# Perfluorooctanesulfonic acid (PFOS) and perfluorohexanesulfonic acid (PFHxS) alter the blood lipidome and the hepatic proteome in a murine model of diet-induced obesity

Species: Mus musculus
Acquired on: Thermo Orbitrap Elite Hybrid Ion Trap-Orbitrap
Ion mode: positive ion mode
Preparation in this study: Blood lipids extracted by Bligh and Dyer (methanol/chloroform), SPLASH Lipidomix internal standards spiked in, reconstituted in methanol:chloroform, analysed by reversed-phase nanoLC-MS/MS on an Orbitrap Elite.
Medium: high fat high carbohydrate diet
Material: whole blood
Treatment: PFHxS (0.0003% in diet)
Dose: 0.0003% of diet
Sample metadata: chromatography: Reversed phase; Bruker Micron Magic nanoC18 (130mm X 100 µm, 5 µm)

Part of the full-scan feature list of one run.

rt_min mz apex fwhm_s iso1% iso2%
36.39 365.320 2.5e3 15 - -
36.39 383.331 2.5e3 123 - -
36.39 783.165 2.4e3 51 - -
36.39 353.344 2.4e3 33 - -
36.39 473.057 2.4e3 118 - -
36.39 413.305 2.4e3 46 - -
36.39 890.231 2.3e3 34 - -
36.39 439.319 2.3e3 29 - -
36.39 455.313 2.3e3 87 - -
36.39 397.275 2.3e3 70 - -
36.39 653.122 2.2e3 26 - -
36.39 367.300 2.2e3 88 - -
36.39 725.554 2.2e3 170 - -
36.39 439.088 2.2e3 88 - -
36.39 360.065 2.1e3 48 - -
36.39 543.098 2.1e3 67 - -
36.39 545.343 2.1e3 27 - -
36.39 459.024 2.0e3 29 - -
36.39 833.240 2.0e3 24 - -
36.39 487.303 2.0e3 79 - -
36.39 667.174 2.0e3 19 - -
36.39 351.251 2.0e3 86 - -
36.39 472.097 2.0e3 105 - -
36.39 504.344 1.9e3 192 - -
36.39 364.911 1.9e3 55 - -
36.39 595.155 1.9e3 29 - -
36.39 380.078 1.8e3 50 - -
36.39 577.102 1.8e3 34 - -
36.39 411.288 1.8e3 205 - -
36.39 443.084 1.8e3 114 - -
36.39 479.333 1.8e3 48 - -
36.39 369.336 1.8e3 186 - -
36.39 383.026 1.7e3 26 - -
36.39 367.263 1.7e3 90 - -
36.39 455.065 1.7e3 85 - -
36.39 444.280 1.7e3 78 - -
36.39 393.210 1.7e3 48 - -
36.39 391.285 1.7e3 35 - -
36.39 389.266 1.7e3 27 - -
36.39 543.328 1.6e3 274 - -
36.39 437.303 1.6e3 38 - -
36.39 529.349 1.5e3 97 - -
36.39 608.390 1.5e3 74 - -
36.39 373.198 1.5e3 46 - -
36.39 399.272 1.5e3 71 - -
36.39 649.121 1.5e3 99 - -
36.39 499.091 1.5e3 83 - -
36.39 406.350 1.5e3 125 - -
36.39 527.333 1.5e3 83 - -
36.39 415.320 1.5e3 186 - -
36.39 431.277 1.5e3 46 - -
36.39 542.323 1.5e3 102 - -
36.39 492.034 1.5e3 132 - -
36.39 354.806 1.4e3 47 - -
36.39 395.117 1.4e3 32 - -
36.46 433.065 2.7e3 157 - -
36.46 425.267 1.6e3 145 - -
36.46 427.246 9.7e2 38 - -
36.46 373.235 9.0e2 29 - -
36.66 445.292 3.6e3 80 - -
36.66 383.062 2.0e3 68 - -
36.66 379.246 1.5e3 54 - -
36.66 429.298 1.4e3 26 - -
36.71 448.218 6.5e3 10 - -
36.71 375.047 4.1e3 14 - -
36.71 369.279 1.4e3 139 - -
36.71 507.328 1.1e3 64 - -
36.71 353.268 9.8e2 20 - -
36.74 390.275 4.5e3 12 - -
36.74 367.209 4.2e3 9 - -
36.74 435.148 9.4e2 87 - -
36.74 419.240 9.1e2 18 - -
36.78 473.040 8.6e3 72 32 -
36.78 400.249 6.0e3 13 27 -
36.78 433.047 3.8e3 161 28 -
36.78 581.364 9.9e2 31 - -
36.81 397.310 2.5e3 44 - -
36.81 433.232 1.0e3 18 - -
36.84 454.293 4.4e3 39 31 -
36.84 389.305 2.5e3 68 - -
36.84 387.272 2.4e3 14 - -
36.84 441.068 2.0e3 109 - -
36.84 476.275 1.9e3 46 - -
36.84 425.110 1.8e3 118 - -
36.84 436.282 1.7e3 46 - -
36.84 522.354 1.6e3 91 - -
36.84 401.230 9.5e2 12 - -
36.84 453.336 9.2e2 14 - -
36.88 381.261 7.6e3 20 22 -
36.88 472.061 3.9e3 139 - -
36.88 385.293 3.4e3 76 - -
36.88 402.182 3.4e3 7 - -
36.88 513.106 2.6e3 141 - -
36.88 415.222 1.7e3 44 - -
36.88 469.329 1.6e3 158 - -
36.88 395.117 1.3e3 54 - -
36.88 418.016 1.1e3 63 - -
36.88 396.068 1.1e3 46 - -
36.88 499.128 1.1e3 12 - -
36.88 710.166 8.9e2 28 - -
